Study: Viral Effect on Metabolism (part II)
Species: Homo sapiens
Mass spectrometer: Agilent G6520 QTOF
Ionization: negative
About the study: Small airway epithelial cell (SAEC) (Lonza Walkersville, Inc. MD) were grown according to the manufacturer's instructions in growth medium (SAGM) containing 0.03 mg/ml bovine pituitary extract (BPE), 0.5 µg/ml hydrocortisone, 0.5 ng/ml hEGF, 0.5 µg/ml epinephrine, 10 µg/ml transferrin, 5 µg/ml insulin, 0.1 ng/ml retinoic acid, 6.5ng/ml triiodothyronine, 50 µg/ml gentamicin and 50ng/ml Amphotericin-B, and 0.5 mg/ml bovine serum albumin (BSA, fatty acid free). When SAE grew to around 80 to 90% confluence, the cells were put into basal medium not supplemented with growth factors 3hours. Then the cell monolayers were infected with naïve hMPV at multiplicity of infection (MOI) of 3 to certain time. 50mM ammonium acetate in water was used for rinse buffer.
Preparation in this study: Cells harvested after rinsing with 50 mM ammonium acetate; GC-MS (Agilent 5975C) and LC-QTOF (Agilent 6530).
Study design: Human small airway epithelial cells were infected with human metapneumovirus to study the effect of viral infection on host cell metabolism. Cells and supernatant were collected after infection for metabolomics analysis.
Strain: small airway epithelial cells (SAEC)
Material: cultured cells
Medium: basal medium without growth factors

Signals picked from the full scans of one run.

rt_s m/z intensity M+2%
1606 601.344 1.3e3 -
1606 492.324 1.2e3 -
1606 116.997 1.2e3 -
1606 198.955 1.1e3 -
1607 230.989 3.3e3 -
1607 364.238 2.7e3 -
1607 171.137 1.8e3 -
1607 445.290 1.7e3 -
1607 301.236 1.7e3 -
1607 220.066 1.5e3 -
1607 663.347 1.3e3 -
1607 773.467 1.3e3 -
1607 564.346 1.2e3 -
1607 600.379 1.2e3 -
1607 291.215 1.1e3 -
1607 593.339 1.1e3 -
1607 502.350 1.1e3 -
1608 755.458 2.0e3 -
1608 446.276 1.6e3 -
1608 635.364 1.5e3 -
1608 601.352 1.4e3 -
1608 584.337 1.3e3 -
1608 392.242 1.3e3 -
1608 383.121 1.3e3 -
1608 627.362 1.2e3 -
1608 491.297 1.2e3 -
1608 515.272 1.1e3 -
1608 517.289 1.1e3 -
1608 611.337 1.1e3 -
1608 470.259 1.0e3 -
1609 473.279 3.4e3 -
1609 450.313 3.3e3 -
1609 495.281 1.2e3 -
1609 255.023 1.2e3 -
1609 359.201 1.2e3 -
1609 485.264 1.1e3 -
1610 599.378 3.1e3 -
1610 391.250 3.0e3 -
1610 365.230 2.8e3 -
1610 432.265 2.6e3 -
